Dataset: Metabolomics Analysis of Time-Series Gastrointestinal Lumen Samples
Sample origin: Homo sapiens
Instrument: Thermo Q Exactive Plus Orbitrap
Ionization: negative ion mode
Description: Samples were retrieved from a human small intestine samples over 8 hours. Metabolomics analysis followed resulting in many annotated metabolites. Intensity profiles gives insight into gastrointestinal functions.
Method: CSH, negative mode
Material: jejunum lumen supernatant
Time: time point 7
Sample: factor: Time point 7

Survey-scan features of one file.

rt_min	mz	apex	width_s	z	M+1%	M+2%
0.46	351.2152	3.5e5	2	-	-	-
0.46	121.0276	3.3e5	3	-	-	-
0.46	229.0491	3.3e5	3	-	-	-
0.46	492.3116	2.6e5	2	1	45	107
0.46	555.3157	2.4e5	2	-	-	-
0.46	124.8225	2.3e5	2	-	-	-
0.46	686.3729	1.4e5	3	-	-	-
0.46	205.0426	1.2e5	3	-	-	-
0.47	309.1690	4.9e5	3	-	-	-
0.47	327.2158	3.9e5	4	-	-	-
0.47	612.3096	3.4e5	3	-	-	-
0.47	146.0228	1.2e5	5	-	-	-
0.47	307.1901	8.4e4	3	-	-	-
0.47	183.1009	7.4e4	5	-	-	-
0.48	270.2060	5.8e5	1	-	-	-
0.48	144.0436	5.5e5	2	-	-	-
0.48	135.0433	2.7e5	3	-	-	-
0.48	539.3194	1.9e5	3	-	-	-
0.48	463.3047	1.5e5	2	-	-	-
0.49	315.1351	7.6e5	2	-	-	-
0.49	509.3093	5.9e5	2	1	30	-
0.49	347.0520	4.7e5	6	-	-	-
0.49	137.0226	2.3e5	5	-	-	-
0.49	310.0633	2.0e5	2	-	-	-
0.49	126.9994	6.8e5	5	-	-	-
0.49	353.0861	6.4e5	15	-	-	-
0.49	208.9842	4.6e5	4	-	-	-
0.49	289.0704	4.6e5	5	-	-	-
0.49	228.9918	4.5e5	8	-	-	-
0.49	138.0179	3.5e5	2	-	-	-
0.49	233.0400	2.5e5	6	-	-	-
0.49	116.0236	1.1e5	4	-	-	-
0.49	307.0808	7.0e4	3	-	-	-
0.50	315.0496	5.8e5	2	-	-	-
0.50	191.0543	2.0e5	8	-	-	-
0.50	254.0141	1.9e5	2	-	-	-
0.50	135.0340	1.4e5	3	-	-	-
0.50	179.0333	1.2e5	4	-	-	-
0.50	227.9980	1.0e5	4	-	-	-
0.51	224.1641	3.2e5	2	-	-	-
0.51	325.0467	1.8e5	2	-	-	-
0.51	273.0369	1.5e5	5	-	-	-
0.51	305.0215	1.5e5	4	-	-	-
0.51	400.0502	1.3e5	4	-	-	-
0.51	210.9815	1.1e5	2	-	-	-
0.51	176.0336	1.0e5	3	-	-	-
0.51	142.0392	9.7e4	2	-	-	-
0.51	374.0707	9.3e4	3	-	-	-
0.51	313.1178	8.5e4	2	-	-	-
0.51	387.0244	8.3e4	3	-	-	-
0.52	211.2263	1.5e5	4	-	-	-
0.52	175.9514	1.2e5	4	-	-	-
0.52	152.0335	9.6e4	5	-	-	-
0.52	281.2471	9.2e4	3	-	-	-
0.52	241.1791	8.9e4	3	-	-	-
0.53	311.2212	6.8e5	2	-	-	-
0.53	156.9417	2.8e5	55	-	-	-
0.53	154.9999	2.7e5	7	-	-	-
0.53	176.9476	5.9e5	55	-	-	-
0.53	538.3183	4.1e5	2	-	-	-
0.53	631.3820	3.4e5	3	1	38	-
0.53	143.1060	3.1e5	4	-	-	-
0.53	345.0363	2.4e5	8	-	-	-
0.53	549.2863	1.7e5	2	-	-	-
0.53	178.9434	1.5e5	4	-	-	-
0.53	427.2678	1.2e5	2	-	-	-
0.53	418.9108	1.0e5	2	-	-	-
0.54	212.0578	5.0e5	4	-	-	-
0.54	134.8637	1.1e5	2	-	-	-
0.55	540.3342	6.5e5	2	-	-	-
0.55	375.2401	4.0e5	2	-	-	-
0.55	402.2586	2.4e5	2	-	-	-
0.55	283.1358	1.5e5	1	-	-	-
0.55	319.1897	1.3e5	2	-	-	-
0.55	213.1341	1.2e5	8	-	-	-
0.55	354.0894	1.1e5	13	-	-	-
0.55	236.9700	1.1e5	3	-	-	-
0.56	249.1482	3.3e5	2	-	-	-
0.56	234.9194	3.3e5	55	-	-	-
0.56	135.0339	2.1e5	3	-	-	-
0.56	335.2212	4.2e5	4	1	22	-
0.56	453.2471	1.5e5	3	-	-	-
0.56	143.0485	1.2e5	2	-	-	-
0.57	313.2370	7.2e5	2	1	21	-
0.57	275.1643	1.3e5	3	-	-	-
0.57	577.3724	1.1e5	2	-	-	-
0.57	541.3171	1.0e5	3	-	-	-
0.58	157.1216	4.8e5	5	-	-	-
0.58	212.0546	3.9e5	4	-	-	-
0.58	312.8967	9.0e4	10	-	-	-
0.58	215.0807	7.3e4	7	-	-	-
0.59	445.1846	2.3e5	2	-	-	-
0.59	135.0341	2.2e5	2	-	-	-
0.59	315.1951	1.4e5	2	-	-	-
0.59	381.2265	1.3e5	2	-	-	-
0.59	169.1217	9.6e4	3	-	-	-
0.60	359.1822	2.4e5	2	-	-	-
0.60	214.0646	1.4e5	4	-	-	-
0.60	202.9858	1.3e5	4	-	-	-
0.60	300.9106	9.9e4	3	-	-	-
0.60	136.9350	9.1e4	4	-	-	-
0.61	307.1571	1.7e5	2	-	-	-
0.61	439.1112	1.7e5	2	-	-	-
0.61	309.1517	1.5e5	3	-	-	-
0.61	283.2627	1.1e5	11	-	-	-
0.61	135.0339	1.8e5	2	-	-	-
0.62	379.1540	2.7e5	2	-	-	-
0.62	239.0583	2.4e5	2	-	-	-
0.63	499.3077	6.6e5	2	1	35	-
0.63	471.1157	4.1e5	2	-	-	-
0.63	577.2659	2.9e5	2	-	-	-
0.63	593.2711	2.4e5	2	-	-	-
0.63	527.2840	2.4e5	1	-	-	-
0.63	355.1102	1.7e5	2	-	-	-
0.63	132.8661	1.4e5	2	-	-	-
0.63	309.2057	1.0e5	3	-	-	-
0.63	364.8876	8.6e4	7	-	-	-
0.64	323.2213	3.0e5	4	1	18	-
0.64	293.2109	2.7e5	3	-	-	-
0.64	212.9259	2.3e5	4	-	-	-
0.64	211.2255	2.0e5	4	-	-	-
0.64	268.8999	1.0e5	6	-	-	-
0.64	212.0513	1.9e5	11	-	-	-
0.64	213.1356	1.3e5	9	-	-	-
0.65	284.2216	3.3e5	1	-	-	-
0.65	144.9728	2.2e5	37	-	-	-
0.65	396.9288	1.3e5	8	-	-	-
0.65	291.1952	1.0e5	2	-	-	-
0.66	124.9665	2.2e5	7	-	-	-
0.66	287.9099	1.2e5	9	-	-	-
0.66	336.9624	9.1e4	3	-	-	-
0.66	474.8515	8.9e4	10	-	-	-
0.66	242.9839	8.0e4	2	-	-	-
0.67	171.1374	3.3e5	2	-	-	-
0.67	315.2524	2.0e5	2	-	-	-
0.67	207.1374	1.7e5	1	-	-	-
0.67	262.0197	1.4e5	3	-	-	-
0.68	323.1670	1.4e5	5	-	-	-
0.68	358.9443	8.4e4	14	-	-	-
0.69	279.1623	4.4e5	2	-	-	-
0.70	339.2160	3.3e5	2	-	-	-
0.70	154.9999	2.7e5	6	-	-	-
0.70	481.2970	2.2e5	3	-	-	-
0.71	309.1727	7.8e5	2	-	-	-
0.71	393.1697	4.5e5	4	1	31	-
0.71	329.2105	4.1e5	3	-	-	-
0.71	229.1798	2.0e5	2	-	-	-
0.71	123.9701	1.1e5	3	-	-	-
0.72	135.0340	2.0e5	6	-	-	-
0.72	489.1226	1.6e5	2	-	-	-
0.72	563.1080	1.5e5	2	-	-	-
0.72	395.1491	1.2e5	2	-	-	-
0.73	212.0955	2.5e5	11	-	-	-
0.73	369.1250	2.4e5	3	-	-	-
0.73	475.1719	1.3e5	3	-	-	-
0.73	246.9797	9.2e4	10	-	-	-
0.74	114.9345	2.7e5	3	-	-	-
0.74	236.9149	2.0e5	10	-	-	-
0.74	434.9302	9.9e4	2	-	-	-
0.74	535.3073	4.9e5	2	-	-	-
0.74	579.2817	3.9e5	2	-	-	-
0.74	212.0500	1.7e5	4	-	-	-
0.74	204.9398	1.6e5	4	-	-	-
0.75	353.1986	7.3e5	1	-	-	-
0.75	140.9996	6.5e5	7	1	6	-
0.75	185.1532	1.9e5	2	-	-	-
0.75	240.8691	1.7e5	8	-	-	-
0.75	319.2266	1.6e5	2	-	-	-
0.76	269.2110	6.9e5	3	-	-	-
0.76	183.0107	2.6e5	4	-	-	-
0.76	428.8713	2.2e5	2	-	-	-
0.76	368.2450	1.7e5	4	-	-	-
0.77	256.2349	9.9e4	5	-	-	-
0.77	352.9276	9.5e4	2	-	-	-
0.78	114.9345	2.5e5	2	-	-	-
0.78	139.0383	2.2e5	3	-	-	-
0.78	118.0280	1.0e5	6	-	-	-
0.79	414.8854	1.3e5	4	-	-	-
0.80	211.2253	2.0e5	4	-	-	-
0.80	235.9519	8.4e4	7	-	-	-
0.81	140.9994	7.0e5	4	-	-	-
0.81	223.0186	1.1e5	4	-	-	-
0.82	396.9288	1.4e5	11	-	-	-
0.82	336.8968	9.5e4	2	-	-	-
0.82	124.9666	3.1e5	50	-	-	-
0.83	140.9814	1.3e5	7	-	-	-
0.83	364.8875	1.2e5	4	-	-	-
0.83	474.8513	8.6e4	3	-	-	-
0.83	434.8593	8.4e4	11	-	-	-
0.84	116.9268	2.1e5	49	-	-	-
0.84	272.9205	9.5e4	5	-	-	-
0.84	311.0759	8.3e4	7	-	-	-
0.85	735.3781	1.7e5	4	-	-	-
0.85	412.8940	9.9e4	3	-	-	-
0.85	421.2243	8.5e4	2	-	-	-
0.85	194.9044	1.1e5	8	-	-	-
0.85	121.0277	9.0e4	3	-	-	-
0.86	293.1780	6.4e5	3	1	13	-
0.86	137.0257	2.6e5	11	-	-	-
0.86	135.0340	2.0e5	8	-	-	-
0.86	236.9700	8.4e4	3	-	-	-
0.86	276.9414	7.8e4	7	-	-	-
0.87	212.9261	2.4e5	7	-	-	-
0.87	114.9345	2.2e5	15	-	-	-
0.87	418.9112	1.1e5	8	-	-	-
0.87	216.0758	9.3e4	4	-	-	-
0.87	307.0446	8.2e4	7	-	-	-
0.87	215.0807	6.6e4	5	-	-	-
0.87	314.9262	3.0e5	38	-	-	-
0.87	271.2266	1.7e5	4	-	-	-
0.87	507.2702	1.1e5	1	-	-	-
0.87	143.9765	9.0e4	4	-	-	-
0.88	213.1352	1.3e5	4	-	-	-
0.88	283.2628	1.1e5	6	-	-	-
0.89	299.0047	1.1e5	4	-	-	-
0.89	140.9995	6.1e5	9	-	-	-
0.89	268.8999	8.9e4	8	-	-	-
0.89	181.0076	8.9e4	3	-	-	-
0.90	383.1412	9.0e4	4	-	-	-
0.90	159.9739	8.9e4	11	-	-	-
0.91	499.1474	1.4e5	3	-	-	-
0.92	576.3281	2.0e5	4	1	21	-
0.92	478.2917	1.8e5	2	-	-	-
0.93	310.9007	2.3e5	25	-	-	-
0.93	526.3127	1.5e5	3	-	-	-
0.93	202.9858	1.5e5	17	-	-	-
0.93	211.0657	8.3e4	7	-	-	-
0.93	204.9689	9.2e4	3	-	-	-
0.93	234.8704	8.5e4	7	-	-	-
0.93	222.9507	8.1e4	13	-	-	-
0.94	116.9707	2.1e5	15	-	-	-
0.94	474.2603	1.4e5	2	-	-	-
0.94	555.2817	1.2e5	3	-	-	-
0.94	242.9842	8.5e4	4	-	-	-
0.94	312.8967	8.3e4	11	-	-	-
0.95	213.0210	1.2e5	5	-	-	-
0.95	118.9678	1.1e5	4	-	-	-
0.95	215.0807	9.5e4	3	-	-	-
0.95	295.2263	1.7e5	5	-	-	-
0.95	213.0181	1.2e5	5	-	-	-
0.95	370.8669	9.1e4	3	-	-	-
0.96	199.1689	3.7e5	7	-	-	-
0.96	220.9549	1.3e5	2	-	-	-
0.96	316.9221	1.0e5	17	-	-	-
0.97	434.9301	1.0e5	3	-	-	-
0.98	271.1693	1.0e5	4	-	-	-
0.98	597.3020	4.5e5	4	1	25	-
0.99	137.0257	2.5e5	5	-	-	-
1.00	139.0052	3.0e5	3	-	-	-
1.00	135.0340	1.9e5	4	-	-	-
1.00	531.3156	1.3e5	3	-	-	-
1.00	116.0237	1.1e5	3	-	-	-
1.01	202.9441	5.6e5	44	-	-	-
1.01	288.9075	3.1e5	37	-	-	-
1.01	212.0513	2.2e5	17	-	-	-
1.01	211.2259	1.9e5	5	-	-	-
1.01	215.0808	1.2e5	5	-	-	-
1.02	483.2706	5.6e5	4	1	30	-
1.02	307.1933	1.8e5	4	-	-	-
1.02	140.9814	1.5e5	3	-	-	-
1.02	358.9444	1.1e5	3	-	-	-
1.02	538.3124	9.4e4	3	-	-	-
1.03	552.3284	7.5e5	5	1	28	-
1.03	626.3437	1.4e5	3	-	-	-
1.03	299.2577	9.7e4	4	-	-	-
1.03	739.4003	7.7e4	4	-	-	-
1.04	210.9302	6.3e5	38	-	-	-
1.04	297.2420	2.4e5	10	-	-	-
1.04	456.3340	1.9e5	5	1	23	19
1.04	480.3785	1.8e5	5	1	29	-
1.04	135.0340	1.7e5	2	-	-	-
1.04	715.3481	1.1e5	4	-	-	-
1.04	203.9439	1.0e5	5	-	-	-
1.04	581.2973	9.4e4	5	-	-	-
1.04	336.9626	9.1e4	9	-	-	-
1.04	298.2455	8.2e4	2	-	-	-
1.05	337.2037	2.1e5	4	-	-	-
1.05	332.2693	8.8e4	5	-	-	-
1.05	602.3438	2.4e5	5	1	36	-
1.05	233.1534	1.2e5	3	-	-	-
1.05	238.9102	1.1e5	5	-	-	-
1.05	174.9604	8.9e4	6	-	-	-
1.05	172.9604	7.5e4	6	-	-	-
1.06	713.3490	3.6e5	5	1	33	-
1.06	677.3726	3.1e5	5	1	41	-
1.06	340.2015	3.0e5	7	-	-	-
1.07	265.1465	8.5e4	14	-	-	-
1.07	136.9350	7.3e4	28	-	-	-
1.08	549.2812	4.9e5	5	1	34	35
1.08	309.1824	1.3e5	3	-	-	-
1.08	573.3256	5.4e5	5	1	37	-
1.08	178.9434	1.3e5	13	-	-	-
1.08	319.2103	1.1e5	3	-	-	-
1.08	227.2003	9.8e4	6	-	-	-
1.08	212.0370	8.5e4	2	-	-	-
1.09	139.0052	2.4e5	6	-	-	-
1.09	116.0237	1.1e5	5	-	-	-
1.09	297.9962	9.2e4	8	-	-	-
1.09	336.9083	9.1e4	3	-	-	-
1.10	135.0341	2.2e5	8	-	-	-
1.10	213.0212	1.3e5	5	-	-	-
1.11	225.1844	1.6e5	3	-	-	-
1.11	414.8856	1.2e5	4	-	-	-
1.11	585.3024	9.5e4	3	-	-	-
1.11	298.1287	8.0e4	4	-	-	-
1.12	197.0471	8.4e4	4	-	-	-
1.12	211.9301	7.9e4	3	-	-	-
1.13	233.9226	2.4e5	38	-	-	-
1.13	211.2256	1.9e5	5	-	-	-
1.13	213.1321	1.3e5	6	-	-	-
1.13	434.9300	9.8e4	3	-	-	-
1.13	276.9415	9.1e4	13	-	-	-
1.13	221.1532	8.8e4	3	-	-	-
1.14	509.2860	2.5e5	6	1	38	-
1.14	200.9483	2.3e5	38	-	-	-
1.14	212.0990	2.0e5	10	-	-	-
1.14	141.9808	1.4e5	14	-	-	-
1.14	142.9771	4.9e5	54	-	-	-
1.14	540.3281	3.5e5	4	1	14	-
1.14	123.9702	8.3e4	18	-	-	-
1.15	415.2237	1.4e5	2	-	-	-
1.15	212.0410	9.5e4	4	-	-	-
1.15	297.1516	9.2e4	5	-	-	-
1.15	215.0806	8.8e4	12	-	-	-
1.16	564.3284	4.2e5	4	1	35	-
1.16	660.3469	1.7e5	4	-	-	-
1.17	140.9995	6.7e5	20	-	-	-
1.17	464.2758	6.5e5	4	-	-	-
1.17	238.8690	1.2e5	3	-	-	-
1.17	391.2239	1.0e5	4	-	-	-
1.17	290.9030	1.0e5	3	-	-	-
1.17	394.2610	9.8e4	3	-	-	-
1.17	212.0546	4.0e5	20	-	-	-
1.17	135.0341	1.9e5	5	-	-	-
1.17	114.9345	1.9e5	10	-	-	-
1.17	381.2299	1.7e5	5	-	-	-
1.17	554.2993	1.0e5	3	-	-	-
1.18	137.0257	3.3e5	11	-	-	-
1.18	220.0187	1.2e5	13	-	-	-
1.19	212.0957	1.9e5	11	-	-	-
1.19	332.2691	1.1e5	6	-	-	-
1.19	234.8704	9.8e4	9	-	-	-
1.20	558.2789	1.6e5	4	-	-	-
1.20	237.8698	1.1e5	5	-	-	-
1.20	213.1846	1.0e5	4	-	-	-
1.20	201.9479	2.1e5	34	-	-	-
1.21	299.0047	1.4e5	2	-	-	-
1.21	374.2894	1.9e5	3	-	-	-
1.21	350.2452	9.5e4	3	-	-	-
1.22	211.2257	1.7e5	2	-	-	-
1.24	292.8900	2.6e5	37	-	-	-
1.24	260.9157	9.4e4	2	-	-	-
1.24	364.8876	9.3e4	11	-	-	-
1.24	336.9627	8.6e4	11	-	-	-
1.24	286.9105	5.8e5	37	-	-	-
1.24	137.0257	2.4e5	3	-	-	-
1.24	209.9330	1.4e5	4	-	-	-
1.25	285.1847	2.0e5	4	-	-	-
1.25	268.9000	1.1e5	2	-	-	-
1.25	138.0180	8.2e4	7	-	-	-
1.25	473.2805	2.7e5	7	1	39	-
1.25	628.2814	9.5e4	4	-	-	-
1.25	242.9838	9.3e4	3	-	-	-
1.25	316.9222	8.3e4	7	-	-	-
1.26	604.3600	2.0e5	4	-	-	-
1.26	471.3457	2.0e5	4	-	-	-
1.26	566.3438	9.6e4	4	-	-	-
1.27	321.2090	5.2e5	5	1	20	-
1.27	546.2791	4.6e5	3	1	25	-
1.27	351.2195	2.1e5	4	-	-	-
1.27	425.2560	1.3e5	4	-	-	-
1.27	213.1324	1.2e5	3	-	-	-
1.27	363.2196	1.2e5	3	-	-	-
1.27	434.8595	9.6e4	3	-	-	-
1.27	251.2005	9.5e4	3	-	-	-
1.27	116.0690	8.3e4	2	-	-	-
1.27	297.9963	7.0e4	4	-	-	-
1.28	554.3439	3.3e5	3	-	-	-
1.28	299.2002	9.8e4	5	-	-	-
1.28	287.9101	9.2e4	6	-	-	-
1.29	254.9596	2.5e5	37	-	-	-
1.29	135.0341	1.9e5	4	-	-	-
1.30	292.9445	1.9e5	13	-	-	-
1.30	212.0504	1.8e5	11	-	-	-
1.30	452.2764	1.0e5	3	-	-	-
1.31	418.9114	1.1e5	5	-	-	-
1.32	175.9515	9.6e4	2	-	-	-
1.32	445.2197	9.4e4	9	-	-	-
1.32	135.0340	1.6e5	2	-	-	-
1.33	414.8856	1.3e5	6	-	-	-
1.33	417.2398	8.5e4	2	-	-	-
1.33	118.9678	1.0e5	6	-	-	-
1.33	336.9083	1.0e5	6	-	-	-
1.34	116.9707	1.9e5	7	-	-	-
1.34	370.8670	9.1e4	3	-	-	-
1.34	601.3237	7.5e4	5	-	-	-
1.35	352.9276	9.8e4	9	-	-	-
1.36	374.8930	1.8e5	6	-	-	-
1.36	246.9798	1.1e5	5	-	-	-
1.37	319.2263	1.6e5	4	-	-	-
